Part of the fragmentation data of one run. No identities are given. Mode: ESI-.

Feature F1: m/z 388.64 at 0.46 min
**big peaks** 141.02, 182.83, 184.82
**mid-size peaks** 180.83
**small peaks** 126.90, 137.32, 142.02, 143.99

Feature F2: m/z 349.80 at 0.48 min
**big peaks** 184.82
**mid-size peaks** 126.90, 144.91, 163.90, 165.89, 182.82, 211.88, 220.83, 224.84, 268.83

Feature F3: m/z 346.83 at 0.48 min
**big peaks** 126.91, 182.83
**mid-size peaks** 142.91, 163.90, 180.83, 184.82, 208.91, 218.83, 220.83, 230.81

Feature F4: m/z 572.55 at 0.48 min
**big peaks** 160.92, 162.92, 163.90, 182.83
**mid-size peaks** 165.89, 180.83, 184.82, 230.81, 244.93, 286.73

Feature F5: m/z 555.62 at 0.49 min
**big peaks** 163.90, 165.89, 180.83, 182.83, 184.82
**mid-size peaks** 141.02, 143.99, 228.81, 230.81, 266.93

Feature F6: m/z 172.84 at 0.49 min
**big peaks** 128.89, 172.84
**mid-size peaks** 117.50

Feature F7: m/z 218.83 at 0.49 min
**big peaks** 126.91, 174.84
**small peaks** 172.84, 173.85, 175.85, 218.83

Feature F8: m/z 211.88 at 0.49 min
**big peaks** 126.91
**small peaks** 147.06

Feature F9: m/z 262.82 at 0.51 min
**big peaks** 126.91, 218.83
**small peaks** 220.83

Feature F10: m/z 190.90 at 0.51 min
**big peaks** 118.91
**small peaks** 119.92, 120.91, 162.90, 190.90

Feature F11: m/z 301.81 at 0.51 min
**big peaks** 126.90, 172.84, 174.84
**mid-size peaks** 110.03, 165.90, 182.82, 184.82, 200.06, 218.83
**small peaks** 162.92

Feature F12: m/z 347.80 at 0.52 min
**big peaks** 126.91, 182.83, 220.83
**mid-size peaks** 184.82, 218.83
**small peaks** 180.83, 222.84, 224.84, 230.81, 264.82

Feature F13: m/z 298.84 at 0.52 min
**big peaks** 126.91, 172.84
**mid-size peaks** 162.92, 163.90, 170.85, 174.84, 182.82, 216.83
**small peaks** 160.92, 218.83

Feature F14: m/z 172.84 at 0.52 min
**big peaks** 128.89, 172.84
**small peaks** 129.06, 129.61, 130.17, 173.19

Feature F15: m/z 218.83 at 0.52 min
**big peaks** 126.91, 174.84
**small peaks** 172.84, 173.85, 175.84, 218.83

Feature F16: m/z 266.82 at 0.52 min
**big peaks** 126.91, 220.83
**small peaks** 182.83, 218.83, 221.83, 266.82

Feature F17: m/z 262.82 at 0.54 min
**big peaks** 126.91, 218.83
**small peaks** 220.83

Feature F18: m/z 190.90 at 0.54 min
**big peaks** 118.91
**mid-size peaks** 190.90
**small peaks** 119.92, 126.90, 162.90

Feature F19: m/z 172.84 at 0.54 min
**big peaks** 128.89, 172.84
**mid-size peaks** 130.94
**small peaks** 168.94

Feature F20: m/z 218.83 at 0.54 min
**big peaks** 126.91, 174.84
**small peaks** 172.84, 173.85, 174.88, 175.85, 218.83

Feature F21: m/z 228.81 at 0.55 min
**big peaks** 126.91
**mid-size peaks** 228.81

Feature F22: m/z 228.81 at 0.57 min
**big peaks** 126.90, 228.81

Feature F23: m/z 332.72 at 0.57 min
**big peaks** 165.89, 182.83, 184.82, 230.81

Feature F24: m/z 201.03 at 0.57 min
**big peaks** 118.91, 157.04

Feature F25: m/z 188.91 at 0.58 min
**big peaks** 126.91
**small peaks** 109.50

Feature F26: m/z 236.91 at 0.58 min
**big peaks** 126.91

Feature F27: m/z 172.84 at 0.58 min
**big peaks** 128.89, 172.84

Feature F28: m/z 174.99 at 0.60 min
**big peaks** 102.99, 132.98

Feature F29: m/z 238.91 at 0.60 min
**big peaks** 126.91
**mid-size peaks** 166.90, 238.89

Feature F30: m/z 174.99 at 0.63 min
**big peaks** 131.00, 132.98

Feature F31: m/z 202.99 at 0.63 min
**big peaks** 156.98, 159.03, 174.99

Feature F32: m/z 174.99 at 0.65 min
**big peaks** 128.89, 132.98

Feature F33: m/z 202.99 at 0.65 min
**big peaks** 156.98, 159.00, 174.99
**mid-size peaks** 160.98

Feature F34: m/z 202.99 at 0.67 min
**big peaks** 115.01, 156.98, 159.00, 160.98, 174.99

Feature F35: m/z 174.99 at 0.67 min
**big peaks** 131.03, 132.98

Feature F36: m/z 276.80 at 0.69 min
**big peaks** 126.91, 276.80

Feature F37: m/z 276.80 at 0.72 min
**big peaks** 126.91, 276.80

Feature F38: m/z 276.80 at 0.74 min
**big peaks** 126.90, 276.80

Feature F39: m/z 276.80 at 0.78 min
**big peaks** 126.91
**mid-size peaks** 276.80

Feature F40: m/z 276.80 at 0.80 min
**big peaks** 126.91, 276.80

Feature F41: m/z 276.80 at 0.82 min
**big peaks** 126.91, 276.80

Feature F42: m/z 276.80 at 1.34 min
**big peaks** 126.91, 276.80

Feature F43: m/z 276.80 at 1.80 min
**big peaks** 126.91, 276.80

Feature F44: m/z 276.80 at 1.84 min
**big peaks** 126.91, 276.80

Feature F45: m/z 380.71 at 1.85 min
**big peaks** 126.91
**mid-size peaks** 380.71

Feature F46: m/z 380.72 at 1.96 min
**big peaks** 126.91
**mid-size peaks** 380.72

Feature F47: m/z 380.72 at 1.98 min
**big peaks** 126.91
**small peaks** 380.72

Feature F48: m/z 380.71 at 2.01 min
**big peaks** 126.91
**mid-size peaks** 380.71
**small peaks** 245.06

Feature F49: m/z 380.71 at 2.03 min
**big peaks** 126.91
**mid-size peaks** 380.72

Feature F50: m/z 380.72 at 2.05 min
**big peaks** 126.91
**mid-size peaks** 380.72
**small peaks** 101.01

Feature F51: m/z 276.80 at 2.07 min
**big peaks** 126.91, 276.80

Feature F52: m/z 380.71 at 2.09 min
**big peaks** 126.91
**mid-size peaks** 380.71

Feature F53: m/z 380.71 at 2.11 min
**big peaks** 126.91
**mid-size peaks** 380.71

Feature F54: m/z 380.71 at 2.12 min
**big peaks** 126.91
**mid-size peaks** 380.71
**small peaks** 380.77

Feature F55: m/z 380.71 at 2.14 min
**big peaks** 126.91
**small peaks** 380.72

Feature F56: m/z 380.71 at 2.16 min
**big peaks** 126.91
**mid-size peaks** 380.71

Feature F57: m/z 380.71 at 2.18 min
**big peaks** 126.91
**mid-size peaks** 380.71

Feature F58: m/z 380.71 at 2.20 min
**big peaks** 126.91
**small peaks** 380.71

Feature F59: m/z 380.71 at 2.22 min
**big peaks** 126.90
**mid-size peaks** 380.71
**small peaks** 316.86

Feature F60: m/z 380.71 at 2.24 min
**big peaks** 126.91
**mid-size peaks** 380.71
**small peaks** 108.76

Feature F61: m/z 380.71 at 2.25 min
**big peaks** 126.91
**small peaks** 380.70, 380.72

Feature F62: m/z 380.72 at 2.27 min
**big peaks** 126.91
**mid-size peaks** 380.71

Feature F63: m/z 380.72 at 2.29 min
**big peaks** 126.91
**small peaks** 380.72

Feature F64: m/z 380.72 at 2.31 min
**big peaks** 126.91
**mid-size peaks** 380.71

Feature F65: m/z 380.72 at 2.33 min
**big peaks** 126.91
**mid-size peaks** 380.71

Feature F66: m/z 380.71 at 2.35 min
**big peaks** 126.91
**mid-size peaks** 380.72
**small peaks** 201.58

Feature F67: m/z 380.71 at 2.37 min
**big peaks** 126.91
**mid-size peaks** 380.72
**small peaks** 108.37, 253.81

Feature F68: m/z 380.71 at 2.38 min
**big peaks** 126.91
**mid-size peaks** 380.72
**small peaks** 253.81

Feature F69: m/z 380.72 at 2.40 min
**big peaks** 126.91
**small peaks** 380.71, 380.75

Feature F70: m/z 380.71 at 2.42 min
**big peaks** 126.91
**mid-size peaks** 380.72

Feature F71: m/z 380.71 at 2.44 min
**big peaks** 126.90
**mid-size peaks** 380.71
**small peaks** 126.86

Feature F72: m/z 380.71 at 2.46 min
**big peaks** 126.90
**mid-size peaks** 380.71

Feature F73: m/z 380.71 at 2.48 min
**big peaks** 126.91
**mid-size peaks** 380.71
**small peaks** 126.86

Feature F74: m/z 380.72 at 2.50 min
**big peaks** 126.91
**mid-size peaks** 380.71

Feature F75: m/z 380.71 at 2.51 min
**big peaks** 126.91
**mid-size peaks** 380.71

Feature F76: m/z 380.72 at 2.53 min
**big peaks** 126.90
**mid-size peaks** 380.71
**small peaks** 380.67

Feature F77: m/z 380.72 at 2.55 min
**big peaks** 126.91
**mid-size peaks** 380.72
**small peaks** 105.55

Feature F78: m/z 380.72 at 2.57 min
**big peaks** 126.91
**mid-size peaks** 380.71

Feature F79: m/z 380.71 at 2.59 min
**big peaks** 126.91
**mid-size peaks** 380.72

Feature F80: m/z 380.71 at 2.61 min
**big peaks** 126.91
**mid-size peaks** 380.71

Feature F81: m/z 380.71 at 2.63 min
**big peaks** 126.90
**mid-size peaks** 380.72

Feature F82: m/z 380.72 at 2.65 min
**big peaks** 126.91
**mid-size peaks** 380.72

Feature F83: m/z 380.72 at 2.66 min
**big peaks** 126.91
**mid-size peaks** 380.71

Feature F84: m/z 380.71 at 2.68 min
**big peaks** 126.91
**mid-size peaks** 380.72
**small peaks** 195.79

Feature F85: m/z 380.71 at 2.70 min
**big peaks** 126.91
**mid-size peaks** 380.71

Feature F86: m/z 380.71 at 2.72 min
**big peaks** 126.91
**mid-size peaks** 380.72
**small peaks** 253.45

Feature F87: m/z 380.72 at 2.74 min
**big peaks** 126.91
**small peaks** 380.72

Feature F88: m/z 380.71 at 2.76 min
**big peaks** 126.91
**mid-size peaks** 380.71
**small peaks** 102.50

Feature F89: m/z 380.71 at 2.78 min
**big peaks** 126.91
**mid-size peaks** 380.71
**small peaks** 253.81, 380.74

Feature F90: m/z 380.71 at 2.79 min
**big peaks** 126.90
**mid-size peaks** 380.71
**small peaks** 253.81

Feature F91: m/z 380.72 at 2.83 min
**big peaks** 126.90
**mid-size peaks** 380.71

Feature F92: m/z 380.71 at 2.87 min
**big peaks** 126.90
**mid-size peaks** 380.72
**small peaks** 105.76

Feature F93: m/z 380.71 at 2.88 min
**big peaks** 126.91
**mid-size peaks** 380.72

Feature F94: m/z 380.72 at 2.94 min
**big peaks** 126.91
**mid-size peaks** 380.72

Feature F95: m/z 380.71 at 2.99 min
**big peaks** 126.91
**mid-size peaks** 380.71
**small peaks** 253.81

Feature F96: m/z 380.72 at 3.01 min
**big peaks** 126.91
**mid-size peaks** 380.71

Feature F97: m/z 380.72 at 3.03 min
**big peaks** 126.91
**mid-size peaks** 380.71

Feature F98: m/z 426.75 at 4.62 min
**big peaks** 126.90

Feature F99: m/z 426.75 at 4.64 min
**big peaks** 126.91
**mid-size peaks** 288.82

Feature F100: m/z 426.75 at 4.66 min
**big peaks** 126.91, 402.85
**mid-size peaks** 288.82

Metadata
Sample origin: Asparagopsis taxiformis
Instrument: Bruker timsTOF
Study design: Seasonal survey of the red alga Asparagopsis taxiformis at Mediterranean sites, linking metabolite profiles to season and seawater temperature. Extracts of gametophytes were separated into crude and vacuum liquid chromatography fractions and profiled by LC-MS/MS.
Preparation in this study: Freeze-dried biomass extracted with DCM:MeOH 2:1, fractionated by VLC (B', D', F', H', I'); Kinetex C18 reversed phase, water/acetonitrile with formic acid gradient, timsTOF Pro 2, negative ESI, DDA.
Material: gametophyte thalli
Sampling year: 2023
Time: Winter
Sample: site: Bat galim
Study: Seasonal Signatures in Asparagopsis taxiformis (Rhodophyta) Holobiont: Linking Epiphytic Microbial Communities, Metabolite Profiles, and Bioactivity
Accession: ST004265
